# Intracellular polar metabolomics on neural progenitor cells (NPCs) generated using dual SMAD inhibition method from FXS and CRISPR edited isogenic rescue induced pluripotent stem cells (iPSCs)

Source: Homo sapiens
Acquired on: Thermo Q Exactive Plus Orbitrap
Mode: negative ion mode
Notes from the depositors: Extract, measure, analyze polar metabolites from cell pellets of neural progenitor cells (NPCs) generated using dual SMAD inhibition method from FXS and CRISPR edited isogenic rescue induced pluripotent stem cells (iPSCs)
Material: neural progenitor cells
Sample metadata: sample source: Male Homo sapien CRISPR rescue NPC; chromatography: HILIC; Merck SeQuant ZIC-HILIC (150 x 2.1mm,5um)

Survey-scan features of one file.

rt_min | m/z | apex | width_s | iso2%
3.94 | 155.946 | 2.0e5 | 86 | -
3.94 | 100.998 | 1.5e5 | 6 | -
3.94 | 167.057 | 1.3e5 | 188 | -
3.94 | 97.003 | 1.2e5 | 10 | -
3.94 | 151.061 | 1.1e5 | 10 | -
3.94 | 137.046 | 1.0e5 | 9 | -
3.94 | 215.093 | 8.6e4 | 23 | -
3.94 | 121.003 | 7.6e4 | 19 | -
3.96 | 148.014 | 1.5e5 | 195 | -
3.96 | 98.035 | 1.4e5 | 12 | -
3.98 | 181.071 | 9.9e4 | 108 | -
3.98 | 103.002 | 7.4e4 | 32 | -
4.01 | 173.957 | 4.5e5 | 83 | -
4.01 | 114.055 | 3.6e5 | 24 | -
4.01 | 84.044 | 2.3e5 | 23 | -
4.01 | 335.989 | 2.0e5 | 16 | -
4.01 | 310.902 | 1.9e5 | 52 | -
4.01 | 157.013 | 8.5e4 | 37 | -
4.01 | 134.972 | 7.8e4 | 17 | -
4.03 | 80.964 | 7.4e5 | 17 | -
4.03 | 220.028 | 6.4e5 | 17 | -
4.03 | 174.954 | 3.1e5 | 83 | -
4.03 | 413.966 | 9.2e4 | 16 | -
4.03 | 187.108 | 8.9e4 | 29 | -
4.06 | 172.051 | 9.8e4 | 32 | -
4.06 | 193.036 | 9.2e4 | 24 | -
4.06 | 149.071 | 8.5e4 | 16 | -
4.06 | 131.044 | 8.0e4 | 32 | -
4.08 | 156.943 | 1.4e5 | 63 | -
4.08 | 234.921 | 1.0e5 | 56 | -
4.10 | 233.924 | 1.6e5 | 55 | -
4.10 | 164.034 | 8.1e4 | 20 | -
4.13 | 232.924 | 8.0e5 | 66 | -
4.13 | 92.973 | 5.4e5 | 4 | -
4.13 | 217.119 | 9.5e4 | 19 | -
4.13 | 200.002 | 8.7e4 | 12 | -
4.13 | 286.912 | 1.0e5 | 62 | -
4.15 | 115.002 | 5.8e5 | 138 | -
4.15 | 120.065 | 5.7e5 | 85 | -
4.15 | 292.892 | 2.8e5 | 52 | -
